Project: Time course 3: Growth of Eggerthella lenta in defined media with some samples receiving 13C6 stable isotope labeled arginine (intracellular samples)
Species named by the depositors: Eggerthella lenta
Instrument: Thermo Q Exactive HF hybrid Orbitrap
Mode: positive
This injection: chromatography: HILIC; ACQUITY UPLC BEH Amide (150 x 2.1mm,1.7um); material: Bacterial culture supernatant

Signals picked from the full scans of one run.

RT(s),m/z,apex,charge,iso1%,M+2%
302,658.2080,5.8e4,-,-,-
302,675.8189,5.7e4,-,-,-
302,693.6296,5.5e4,-,-,-
302,111.0554,5.2e4,-,-,-
302,165.1138,5.1e4,-,-,-
302,649.4030,4.4e4,-,-,-
302,80.0496,4.2e4,-,-,-
302,158.9616,4.1e4,-,-,-
302,702.4346,3.8e4,-,-,-
302,290.2691,2.9e4,-,-,-
302,245.1142,2.9e4,-,-,-
302,322.2862,2.7e4,-,-,-
302,154.0445,2.7e4,-,-,-
302,344.2279,2.3e4,-,-,-
303,196.1836,1.1e5,-,-,-
303,214.0478,6.1e4,-,-,-
303,602.8767,5.8e4,-,-,-
303,171.9596,3.8e4,-,-,-
303,213.9673,3.8e4,-,-,-
303,595.7063,3.7e4,-,-,-
303,88.0216,3.6e4,-,-,-
303,110.0201,3.1e4,-,-,-
303,185.0926,2.5e4,-,-,-
303,684.8238,5.5e4,-,-,-
303,158.9725,5.2e4,-,-,-
303,595.5387,4.4e4,-,-,-
303,184.1446,4.0e4,-,-,-
303,720.0449,3.0e4,-,-,-
303,693.8301,3.0e4,-,-,-
304,214.1447,2.5e5,-,-,-
304,213.2130,1.5e5,-,-,-
304,214.9718,1.5e5,-,-,-
304,195.4002,3.3e4,-,-,-
304,144.0810,3.2e4,-,-,-
304,213.1607,2.9e4,-,-,-
305,113.9638,1.3e5,-,-,-
305,214.1275,7.3e4,-,-,-
305,214.0567,6.2e4,-,-,-
305,684.6241,5.7e4,-,-,-
305,158.0194,5.1e4,-,-,-
305,198.9791,2.9e4,-,-,-
305,197.1291,2.8e4,-,-,-
305,603.2095,2.6e4,-,-,-
305,101.0792,1.5e5,-,-,-
305,216.0733,4.7e4,-,-,-
305,617.7187,4.1e4,-,-,-
305,625.0563,3.7e4,-,-,-
305,196.1940,2.7e4,-,-,-
305,113.1636,2.6e4,-,-,-
306,104.1071,9.5e4,-,-,-
306,197.1674,8.2e4,-,-,-
306,96.9720,7.9e4,-,-,-
306,225.2049,3.8e4,-,-,-
306,288.1965,3.1e4,-,-,-
307,214.0672,2.2e5,-,-,-
307,610.2138,3.9e4,3,116,-
307,259.1483,1.4e5,-,-,-
307,98.5121,7.8e4,-,-,-
307,196.1210,7.7e4,-,-,-
307,639.5649,4.5e4,-,-,-
307,617.5516,4.3e4,-,-,-
307,203.1255,3.0e4,-,-,-
307,108.0445,2.6e4,-,-,-
307,130.0653,2.5e4,-,-,-
307,344.2283,2.3e4,-,-,-
307,755.0660,2.2e4,-,-,-
308,214.0638,1.7e5,-,-,-
308,213.2073,7.7e4,-,-,-
308,159.0266,4.3e4,-,-,-
308,214.3123,4.1e4,-,-,-
308,632.3945,3.4e4,-,-,-
308,161.0264,3.0e4,-,-,-
308,188.1069,3.0e4,-,-,-
308,536.1663,2.6e4,-,-,-
309,139.0504,1.3e5,-,-,-
309,226.1922,4.8e4,-,-,-
309,639.7320,3.4e4,-,-,-
309,185.1655,3.3e4,-,-,-
309,632.2268,3.0e4,-,-,-
309,214.0415,6.4e4,-,-,-
310,175.1192,2.7e4,-,-,-
311,158.0241,1.4e5,-,-,-
311,214.1363,4.3e4,-,-,-
311,215.1569,3.4e4,-,-,-
311,197.1295,2.9e4,-,-,-
311,69.0448,2.8e4,-,-,-
311,146.0601,2.7e4,-,-,-
311,136.1123,2.3e4,-,-,-
311,647.0689,3.1e4,-,-,-
311,132.1214,2.9e4,-,-,-
311,145.1336,2.3e4,-,-,-
312,150.0584,1.3e5,-,-,-
312,229.2000,3.3e4,-,-,-
312,193.1425,3.2e4,-,-,-
312,158.1139,3.0e4,-,-,-
312,81.0448,2.8e4,-,-,-
312,159.0265,4.3e4,-,-,-
312,144.0810,3.8e4,-,-,-
313,70.0653,2.5e5,-,-,-
313,84.0809,1.5e5,-,-,-
313,176.1438,3.6e4,-,-,-
313,172.0973,2.6e4,-,-,-
313,116.0900,2.5e4,-,-,-
314,214.1225,9.6e4,-,-,-
314,214.0596,1.1e5,-,-,-
314,101.0962,8.4e4,-,-,-
315,231.1029,5.6e4,-,-,-
315,78.0423,4.7e4,-,-,-
315,196.1458,3.7e4,-,-,-
315,223.0544,3.6e4,-,-,-
315,218.0844,3.5e4,-,-,-
315,180.1502,2.7e4,-,-,-
315,123.0554,2.2e4,-,-,-
316,214.0353,2.3e5,-,-,-
316,197.1678,1.0e5,-,-,-
316,214.0595,8.6e4,-,-,-
316,155.1180,4.8e4,-,-,-
316,214.1387,4.6e4,-,-,-
316,246.2427,4.4e4,-,-,-
316,87.0442,4.2e4,-,-,-
316,193.1426,3.4e4,-,-,-
316,74.1081,3.1e4,-,-,-
316,198.2363,3.0e4,-,-,-
316,438.3794,2.9e4,-,-,-
317,86.0601,1.4e5,-,-,-
317,214.1188,1.1e5,-,-,-
317,197.1678,7.4e4,-,-,-
317,154.0446,3.7e4,-,-,-
317,160.1162,2.9e4,-,-,-
317,182.1295,2.2e4,-,-,-
317,214.1123,2.1e5,-,-,-
317,140.9958,1.1e5,-,-,-
317,196.1530,5.6e4,-,-,-
317,159.0266,5.0e4,-,-,-
317,625.2229,3.3e4,-,-,-
317,185.0926,2.8e4,-,-,-
317,518.3175,2.6e4,-,-,-
318,203.1255,3.4e4,-,-,-
319,213.9676,4.3e4,-,-,-
319,102.0550,9.8e4,-,-,-
319,214.2108,5.1e4,-,-,-
319,197.1292,3.9e4,-,-,-
319,650.3981,2.6e4,-,-,-
319,125.9864,2.5e4,-,-,-
319,215.0737,2.4e4,-,-,-
319,632.3937,2.4e4,-,-,-
320,136.0620,2.7e5,-,-,-
320,83.0605,1.3e5,-,-,-
320,130.0501,1.2e5,-,-,-
320,209.0923,6.1e4,-,-,-
320,164.1072,2.7e4,-,-,-
320,157.0196,2.5e4,-,-,-
320,160.9648,2.4e4,-,-,-
320,117.0659,2.2e4,-,-,-
321,146.0813,1.3e5,-,-,-
321,145.0973,9.4e4,-,-,-
321,106.0500,6.9e4,-,-,-
321,198.1600,6.8e4,-,-,-
321,392.2469,6.7e4,-,-,-
321,214.1258,6.0e4,-,-,-
321,170.1290,5.9e4,-,-,-
321,214.0479,4.8e4,-,-,-
321,214.1326,3.4e4,-,-,-
321,91.0417,3.1e4,-,-,-
321,118.0500,2.7e4,-,-,-
321,336.3114,2.4e4,-,-,-
321,118.0675,7.0e4,-,-,-
321,182.1660,2.3e4,-,-,-
322,225.2053,3.3e4,-,-,-
322,60.0640,2.7e5,-,-,-
322,214.1499,2.1e5,-,-,-
322,214.0670,2.1e5,-,-,-
322,60.0576,9.8e4,-,-,-
322,113.1074,7.2e4,-,-,-
322,129.0659,4.5e4,-,-,-
322,196.1495,4.5e4,-,-,-
322,215.1124,4.4e4,-,-,-
322,155.0817,3.9e4,-,-,-
322,168.1383,3.6e4,-,-,-
322,213.1239,3.5e4,-,-,-
322,158.1216,3.4e4,-,-,-
322,179.1429,3.1e4,-,-,-
322,140.0821,2.9e4,-,-,-
322,204.1140,2.9e4,-,-,-
322,198.2035,2.7e4,-,-,-
322,74.1002,2.4e4,-,-,-
322,121.0875,2.2e4,-,-,-
323,196.1866,7.3e4,-,-,-
323,99.0554,4.9e4,-,-,-
324,104.0707,1.1e5,-,-,-
324,198.1950,9.4e4,-,-,-
324,196.2219,6.7e4,-,-,-
324,200.0742,4.3e4,-,-,-
324,123.0554,2.8e4,-,-,-
324,101.0711,2.6e4,-,-,-
324,145.1336,2.6e4,-,-,-
324,223.0640,2.3e4,-,-,-
324,196.1804,2.3e5,-,-,-
324,160.0311,2.9e4,-,-,-
325,188.1068,2.8e4,-,-,-
